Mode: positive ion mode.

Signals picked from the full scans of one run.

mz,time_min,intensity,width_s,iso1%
954.514,6.44,1.4e4,2,-
499.513,6.44,1.3e4,2,-
998.058,6.44,1.3e4,2,24
936.502,6.44,1.2e4,3,49
749.918,6.44,1.1e4,2,77
261.626,6.44,7.6e3,2,-
501.278,6.44,7.1e3,2,41
989.566,6.44,4.2e3,2,159
480.929,6.45,2.6e4,2,-
483.135,6.45,1.5e4,2,-
252.643,6.45,1.2e4,3,26
485.892,6.45,1.1e4,2,-
269.613,6.45,6.2e3,2,-
997.875,6.45,5.0e3,2,-
762.587,6.45,4.4e3,7,-
372.347,6.45,2.4e4,3,22
419.254,6.45,1.5e4,3,-
778.932,6.45,1.4e4,3,83
539.279,6.45,1.1e4,3,51
531.288,6.45,6.4e3,3,39
771.440,6.45,4.9e3,1,-
512.316,6.46,2.9e4,3,66
489.774,6.46,7.9e3,3,-
976.552,6.46,6.4e3,3,87
426.566,6.46,2.2e4,2,-
529.293,6.46,8.5e3,3,44
422.302,6.46,7.2e3,4,-
498.782,6.46,5.5e3,3,-
520.542,6.46,4.2e3,2,-
470.288,6.47,2.0e4,3,61
497.250,6.47,1.9e4,4,46
939.567,6.47,1.2e4,3,61
912.501,6.47,8.1e3,3,-
894.492,6.47,7.1e3,2,44
977.069,6.47,6.8e3,2,-
973.519,6.47,4.2e3,3,60
184.072,6.47,2.7e4,4,-
486.267,6.47,8.9e3,9,-
738.949,6.47,8.1e3,2,92
290.639,6.47,7.0e3,3,34
525.573,6.47,6.2e3,1,-
159.946,6.47,4.4e3,8,-
875.589,6.48,3.4e4,2,46
802.000,6.48,1.5e4,2,98
533.844,6.48,1.3e4,3,35
533.340,6.48,1.1e4,2,43
759.971,6.48,1.1e4,2,64
770.961,6.48,8.2e3,3,84
715.897,6.48,7.6e3,4,82
509.281,6.48,7.6e3,4,-
271.646,6.48,6.8e3,3,-
373.872,6.48,6.2e3,4,70
550.315,6.48,6.0e3,3,60
501.300,6.48,5.5e3,2,-
280.959,6.48,5.4e3,3,-
288.642,6.48,5.0e3,3,39
875.582,6.48,3.5e4,3,44
417.236,6.48,3.0e4,3,20
364.261,6.48,2.4e4,3,-
239.636,6.48,1.4e4,4,-
508.286,6.48,1.3e4,3,46
737.415,6.48,1.3e4,2,45
477.779,6.48,1.1e4,2,-
395.254,6.48,1.0e4,3,25
441.047,6.48,9.4e3,2,-
897.559,6.48,9.4e3,2,50
915.553,6.48,7.8e3,2,-
728.936,6.48,7.5e3,2,78
507.284,6.48,7.4e3,5,-
509.287,6.48,7.3e3,2,-
240.099,6.48,7.1e3,5,-
590.329,6.48,6.9e3,4,-
709.955,6.48,6.8e3,2,73
435.226,6.48,6.8e3,2,-
956.059,6.48,6.4e3,3,29
660.532,6.48,6.0e3,2,40
552.317,6.48,6.0e3,4,61
290.152,6.48,5.1e3,3,-
990.105,6.48,4.8e3,2,-
240.625,6.48,4.7e3,3,-
931.497,6.48,4.1e3,2,61
506.781,6.48,4.1e3,3,-
456.220,6.49,3.0e4,4,-
474.229,6.49,2.1e4,4,-
289.654,6.49,1.6e4,3,-
230.638,6.49,1.3e4,4,40
251.149,6.49,1.2e4,4,-
449.783,6.49,9.9e3,3,-
460.500,6.49,9.3e3,2,-
451.212,6.49,8.2e3,4,-
694.888,6.49,6.1e3,2,79
852.480,6.49,5.3e3,2,45
345.168,6.49,4.2e3,4,-
871.495,6.49,4.1e3,3,-
260.654,6.49,1.4e4,2,-
506.327,6.49,1.4e4,2,-
494.218,6.49,1.1e4,3,29
518.774,6.49,1.0e4,4,-
623.298,6.49,1.0e4,9,30
476.747,6.49,9.4e3,3,-
510.785,6.49,5.5e3,3,-
415.188,6.49,5.1e3,4,-
261.160,6.49,4.6e3,2,-
468.765,6.49,4.3e3,4,-
268.127,6.49,4.0e3,3,-
365.304,6.50,7.3e3,3,29
522.248,6.50,1.8e4,3,-
539.240,6.50,6.9e3,2,-
314.643,6.50,5.3e3,9,30
644.262,6.50,4.7e3,10,-
321.212,6.51,2.0e4,1,-
327.289,6.52,2.5e4,4,21
530.323,6.52,6.1e3,3,-
570.354,6.52,2.0e4,2,26
594.350,6.52,1.7e4,3,30
293.664,6.52,8.2e3,3,-
630.318,6.52,4.2e3,4,-
303.231,6.52,4.0e3,4,-
480.817,6.53,2.0e4,3,41
457.204,6.53,1.6e4,4,22
278.604,6.53,8.0e3,4,-
305.662,6.53,6.6e3,3,-
260.136,6.53,3.2e4,3,-
251.642,6.53,1.9e4,3,-
481.535,6.53,1.5e4,3,-
491.294,6.53,8.2e3,3,-
300.991,6.53,7.8e3,5,-
301.608,6.53,7.3e3,3,35
363.319,6.53,6.3e3,3,-
538.220,6.53,4.4e3,3,-
810.589,6.53,4.1e3,4,-
629.315,6.54,1.6e4,7,-
400.303,6.54,4.5e3,5,-
762.585,6.54,4.4e3,3,-
669.419,6.54,4.2e3,4,-
539.278,6.54,5.6e3,3,-
414.357,6.55,3.0e4,3,23
577.413,6.55,1.0e4,33,-
514.306,6.55,6.8e3,4,58
625.392,6.55,6.5e3,21,-
361.234,6.55,1.6e4,30,34
665.469,6.55,5.7e3,10,-
259.153,6.55,5.3e3,3,-
406.276,6.56,2.1e4,3,22
490.289,6.56,1.8e4,4,-
489.282,6.56,1.7e4,3,-
450.295,6.56,1.7e4,5,-
322.631,6.56,1.2e4,9,37
399.176,6.56,9.2e3,3,-
355.069,6.56,5.2e3,3,34
428.335,6.56,4.4e3,14,-
411.093,6.56,1.1e4,3,36
371.099,6.56,5.4e3,3,-
301.140,6.56,4.6e3,3,-
260.638,6.56,4.2e3,2,-
342.336,6.57,1.7e4,3,-
581.308,6.57,1.1e4,3,-
563.298,6.57,4.6e3,5,-
61.008,6.57,6.2e3,31,-
637.265,6.58,8.5e3,5,26
621.296,6.58,7.6e3,5,36
594.309,6.58,4.6e3,3,-
274.656,6.58,2.7e4,5,30
97.991,6.58,1.9e4,30,-
319.137,6.58,6.1e3,6,-
255.945,6.58,5.8e3,10,-
326.378,6.59,7.9e3,3,-
562.244,6.59,7.5e3,8,-
473.264,6.59,5.0e3,5,-
491.286,6.60,8.9e3,2,50
512.306,6.61,1.3e4,3,53
252.640,6.61,1.1e4,5,24
427.305,6.61,4.9e3,28,-
501.231,6.62,2.2e4,3,-
506.556,6.62,1.3e4,2,-
440.409,6.62,9.6e3,3,29
780.547,6.62,9.3e3,5,-
518.324,6.62,5.7e3,4,-
366.310,6.62,4.2e3,3,-
504.292,6.62,2.3e4,3,46
502.765,6.62,8.2e3,3,16
243.644,6.63,2.8e4,4,37
270.609,6.63,1.6e4,4,-
565.258,6.63,1.0e4,5,26
465.926,6.63,1.0e4,2,-
475.800,6.63,5.2e3,3,-
486.523,6.63,5.0e3,3,-
762.587,6.63,4.6e3,4,-
532.382,6.63,3.0e4,1,23
443.247,6.63,2.7e4,4,-
482.236,6.63,2.5e4,4,-
965.564,6.63,1.9e4,3,47
273.667,6.63,1.8e4,4,32
441.208,6.63,1.8e4,4,19
310.310,6.63,1.6e4,3,21
446.304,6.63,1.5e4,3,25
390.276,6.63,8.9e3,3,24
505.318,6.63,6.4e3,2,52
494.771,6.63,4.3e3,3,37
271.107,6.63,4.1e3,3,-
525.314,6.64,3.5e4,3,46
520.235,6.64,1.1e4,3,46
244.149,6.64,1.1e4,3,-
244.645,6.64,6.3e3,4,-
586.327,6.64,2.8e4,3,22
570.598,6.64,2.3e4,2,-
548.795,6.64,1.1e4,2,-
494.320,6.64,8.5e3,8,-
632.322,6.65,1.4e4,3,30
468.699,6.65,1.3e4,2,-
655.331,6.65,1.3e4,3,26
285.674,6.65,1.1e4,3,42
969.561,6.65,9.1e3,3,39
471.329,6.65,4.9e3,21,-
327.289,6.65,3.4e4,2,22
528.339,6.65,2.6e4,2,19
485.281,6.65,2.5e4,3,51
504.256,6.65,1.3e4,2,-
527.317,6.65,6.9e3,3,64
335.638,6.65,5.7e3,3,39
296.295,6.65,5.5e3,3,-
184.073,6.65,5.5e3,3,-
447.246,6.65,5.2e3,2,-
762.597,6.65,4.3e3,3,-
463.213,6.66,2.5e4,3,-
309.277,6.66,8.4e3,3,-
262.637,6.66,8.0e3,3,-
736.483,6.67,7.7e3,3,45
375.251,6.67,4.7e3,3,-
552.260,6.67,4.3e3,3,42
617.310,6.67,6.6e3,2,26
532.576,6.67,4.5e3,2,-
488.358,6.68,2.2e4,24,-
473.264,6.68,1.0e4,3,23
492.345,6.68,6.6e3,3,-
617.316,6.68,6.3e3,3,27
510.765,6.68,5.8e3,2,-
594.306,6.68,1.7e4,3,27
598.385,6.68,8.3e3,3,-
316.630,6.68,6.8e3,3,35
611.297,6.68,5.1e3,3,-
637.266,6.68,4.3e3,8,-
283.661,6.69,1.0e4,3,-
692.457,6.69,7.8e3,3,39
506.810,6.69,5.5e3,3,-
371.275,6.70,3.4e4,4,-
349.295,6.70,1.6e4,3,-
343.222,6.70,7.0e3,3,26
722.505,6.70,5.2e3,5,51
150.100,6.70,4.8e3,4,-
345.194,6.70,4.8e3,3,-
350.325,6.71,2.5e4,3,20
151.096,6.71,9.4e3,3,-
389.220,6.71,4.3e3,3,-
504.275,6.71,4.0e3,3,-
394.350,6.71,3.9e3,3,-
542.443,6.72,5.8e3,4,34
483.288,6.72,2.2e4,3,55
464.814,6.72,2.2e4,3,-
228.233,6.72,1.8e4,2,-
465.537,6.72,1.5e4,3,-
243.644,6.72,1.4e4,4,41
465.713,6.72,6.8e3,3,-
965.564,6.72,5.7e3,3,47
293.301,6.72,5.0e3,3,-
477.288,6.73,8.4e3,4,73
475.299,6.73,6.8e3,4,29
678.477,6.73,6.8e3,4,43
252.643,6.73,6.5e3,4,-
867.542,6.73,6.2e3,5,-
571.361,6.73,5.7e3,3,-
244.149,6.73,5.6e3,5,23
502.765,6.73,3.9e3,3,-
725.556,6.73,2.2e4,5,37
452.530,6.73,1.7e4,3,-
648.432,6.73,6.6e3,4,33
810.595,6.73,6.0e3,20,-
528.339,6.74,8.0e3,3,27
245.635,6.74,2.7e4,4,24
447.218,6.74,1.2e4,4,19
490.263,6.74,1.1e4,2,-
426.358,6.74,1.0e4,3,-
280.300,6.74,5.7e3,5,-
474.295,6.75,2.4e4,5,-
634.450,6.75,9.4e3,4,30
590.426,6.77,1.2e4,4,31
604.407,6.77,5.7e3,4,32
156.041,6.77,5.3e3,31,-
476.311,6.77,4.0e3,8,-
301.076,6.78,4.3e3,24,-
255.945,6.78,5.4e3,6,-
489.229,6.78,4.0e3,4,-
546.398,6.79,1.0e4,4,31
677.338,6.79,8.2e3,3,-
362.237,6.79,4.1e3,17,-
142.977,6.79,1.7e4,30,-
534.392,6.79,7.1e3,3,19
184.003,6.79,6.5e3,5,-
266.638,6.79,5.7e3,2,-
394.267,6.79,5.6e3,3,34
406.263,6.79,5.3e3,21,-
516.305,6.79,4.5e3,3,-
349.274,6.79,4.4e3,3,-
301.072,6.79,4.3e3,3,23
81.520,6.80,1.9e4,31,-
512.307,6.80,1.6e4,2,22
485.237,6.80,1.0e4,2,-
143.996,6.80,9.8e3,22,-
558.352,6.80,9.3e3,5,-
264.644,6.80,9.1e3,3,30
528.281,6.80,5.1e3,3,-
413.275,6.80,4.9e3,3,30
229.139,6.80,4.4e3,12,-
507.333,6.80,7.5e3,3,-
560.380,6.80,5.4e3,4,29
239.969,6.80,4.4e3,3,-
287.662,6.81,9.5e3,5,-
123.040,6.81,8.2e3,31,-
502.373,6.81,7.5e3,4,27
125.087,6.81,6.1e3,5,-
100.510,6.81,4.0e3,23,-
167.011,6.81,7.4e3,22,-
112.978,6.81,7.2e3,31,-
463.301,6.81,7.2e3,4,-
128.019,6.81,5.6e3,29,-
458.344,6.81,4.8e3,4,-
110.008,6.82,1.0e4,29,-
581.364,6.82,7.8e3,23,-
644.374,6.82,6.4e3,4,31
472.400,6.82,6.2e3,3,32
343.288,6.82,5.4e3,7,-
217.104,6.82,5.0e3,4,-
134.116,6.82,4.5e3,21,-
478.327,6.83,6.2e3,12,25
255.942,6.83,4.8e3,5,-
82.014,6.83,4.1e3,31,-
419.275,6.83,7.8e3,4,27
375.250,6.84,6.5e3,5,-
360.361,6.84,1.4e4,3,26
523.233,6.84,6.0e3,8,-
490.261,6.85,2.9e4,2,-
280.300,6.85,1.3e4,3,18
625.400,6.85,5.5e3,4,-
264.607,6.85,4.9e3,2,-
553.254,6.85,4.3e3,3,-
447.217,6.85,2.5e4,3,21
452.696,6.85,9.4e3,2,-
470.233,6.85,7.0e3,2,-
507.272,6.85,5.6e3,3,-
431.251,6.85,5.5e3,3,-
488.242,6.85,5.1e3,3,-
508.236,6.85,4.9e3,3,-
254.637,6.85,4.0e3,3,-
428.749,6.86,2.9e4,3,23
428.856,6.86,1.1e4,2,-
313.273,6.86,9.4e3,7,24
391.281,6.86,8.8e3,3,28
429.860,6.86,6.0e3,2,-
471.288,6.86,5.4e3,2,58
722.518,6.86,4.6e3,4,-
262.123,6.86,4.6e3,7,-
298.307,6.86,4.2e3,3,-
324.290,6.86,1.4e4,3,23
574.387,6.86,1.4e4,3,32
346.270,6.86,8.9e3,3,22
486.293,6.87,1.3e4,3,50
596.369,6.87,6.6e3,3,40
496.372,6.87,5.8e3,3,-
229.142,6.87,4.2e3,3,-
302.615,6.87,5.7e3,4,36
516.350,6.87,5.5e3,3,-
808.580,6.88,2.3e4,5,40
867.542,6.88,8.6e3,4,48
261.650,6.88,8.1e3,2,-
588.257,6.88,6.6e3,3,28
754.535,6.88,5.0e3,5,35
583.264,6.88,4.8e3,4,-
501.298,6.88,2.6e4,2,50
482.721,6.88,1.5e4,2,-
566.277,6.88,1.1e4,3,36
310.310,6.88,1.0e4,3,23
341.639,6.88,7.6e3,2,-
461.263,6.88,6.2e3,3,-
502.294,6.88,5.3e3,2,-
500.245,6.88,4.3e3,3,-
290.138,6.88,4.2e3,4,-
798.538,6.88,4.1e3,4,-
512.295,6.88,4.0e3,3,-
538.242,6.89,1.2e4,3,33
273.163,6.89,8.8e3,3,-
269.643,6.89,6.7e3,4,-
518.255,6.89,8.6e3,3,-
522.322,6.90,1.8e4,2,45
522.822,6.90,1.0e4,2,-
476.374,6.90,6.9e3,3,23
562.328,6.90,2.4e4,3,25
631.331,6.90,1.5e4,3,25
546.589,6.90,1.5e4,2,-
487.279,6.90,1.0e4,2,-
646.278,6.90,4.0e3,3,-
